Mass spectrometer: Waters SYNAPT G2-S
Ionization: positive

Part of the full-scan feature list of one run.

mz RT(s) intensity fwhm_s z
153.0083 82 4.3e2 48 -
156.9626 82 3.8e2 31 -
328.9647 82 2.7e2 20 -
109.9700 82 2.5e2 36 -
205.9681 82 2.3e2 52 -
131.9875 82 2.2e2 36 -
231.8980 82 2.0e2 36 -
305.8634 82 1.7e2 25 -
182.9062 82 1.3e2 25 -
150.9148 87 1.4e3 59 -
192.9455 87 1.1e3 25 -
269.9095 87 7.3e2 23 -
237.9594 87 6.5e2 48 -
193.9306 87 5.7e2 63 -
168.9255 87 4.8e2 44 -
137.9644 87 4.4e2 28 -
411.7552 87 4.2e2 36 -
114.9617 87 3.6e2 49 -
136.9305 87 3.6e2 40 -
230.9000 87 3.1e2 23 -
228.8911 87 2.8e2 23 -
154.9685 87 2.5e2 31 -
131.9737 87 2.1e2 81 -
159.9685 87 2.1e2 59 -
464.8347 87 1.5e2 28 -
229.8998 90 1.7e3 40 -
214.9176 90 7.0e2 44 -
219.9359 90 6.9e2 56 -
218.8676 90 6.6e2 49 -
288.9369 90 4.3e2 49 -
101.9650 90 3.9e2 44 -
136.9324 90 3.8e2 28 -
201.8873 90 3.0e2 35 -
407.8235 90 2.6e2 51 -
105.9634 90 2.5e2 33 -
237.9339 90 2.3e2 41 -
285.8841 90 2.0e2 23 -
389.8092 90 1.8e2 28 -
191.9545 90 1.4e2 28 -
307.8620 94 7.3e2 41 -
178.9096 94 5.6e2 51 -
396.7894 94 2.3e2 28 -
275.8843 94 2.3e2 23 -
295.8722 94 2.1e2 23 -
305.9517 99 8.8e2 40 -
111.9687 99 8.0e2 68 -
138.9640 99 5.4e2 77 -
367.8279 99 3.9e2 16 -
328.9685 99 3.8e2 28 -
143.9594 99 3.4e2 51 -
411.7605 99 3.1e2 44 -
112.9796 99 2.9e2 48 -
185.9853 99 2.6e2 56 -
348.8846 99 2.3e2 31 -
243.8850 99 2.3e2 36 -
139.9635 102 6.6e2 64 -
290.8591 102 5.3e2 41 -
230.8934 102 3.9e2 51 -
363.8649 102 2.7e2 28 -
274.8629 102 2.3e2 44 -
381.0809 107 5.6e2 69 -
193.9434 107 4.4e2 43 -
216.9410 107 4.2e2 64 -
273.8890 107 3.5e2 20 -
135.0437 107 1.4e2 20 -
115.9680 110 5.0e2 28 -
138.9890 110 4.5e2 59 -
287.9184 110 3.5e2 112 -
210.1140 110 3.1e2 16 -
392.8132 110 2.8e2 61 -
166.0857 115 1.3e3 15 -
103.0546 115 1.2e3 15 -
178.1231 115 3.1e2 132 -
223.9782 115 2.0e2 56 -
189.0429 118 1.5e3 12 -
143.0384 118 5.5e2 15 -
169.0190 118 3.9e2 25 -
161.0972 118 1.4e2 23 -
152.0707 122 1.0e3 16 -
173.0922 122 7.4e2 23 -
114.0918 122 7.1e2 28 -
195.0996 122 5.1e2 44 -
132.0810 126 1.7e3 20 -
371.2266 126 1.6e3 16 -
130.0660 126 1.1e3 25 -
201.0737 126 7.4e2 20 -
205.0971 126 7.2e2 20 -
187.0946 126 6.0e2 20 -
132.1020 130 9.8e2 16 -
211.0926 130 4.7e2 28 -
177.1128 130 4.4e2 28 -
381.0755 130 2.9e2 56 -
144.9924 130 2.8e2 84 -
267.1339 130 2.8e2 68 -
115.9795 130 2.7e2 40 -
158.0970 130 1.5e2 40 -
171.0997 135 1.0e3 31 -
201.1107 135 3.4e2 28 -
226.1618 135 1.8e2 28 -
220.9376 135 1.5e2 31 -
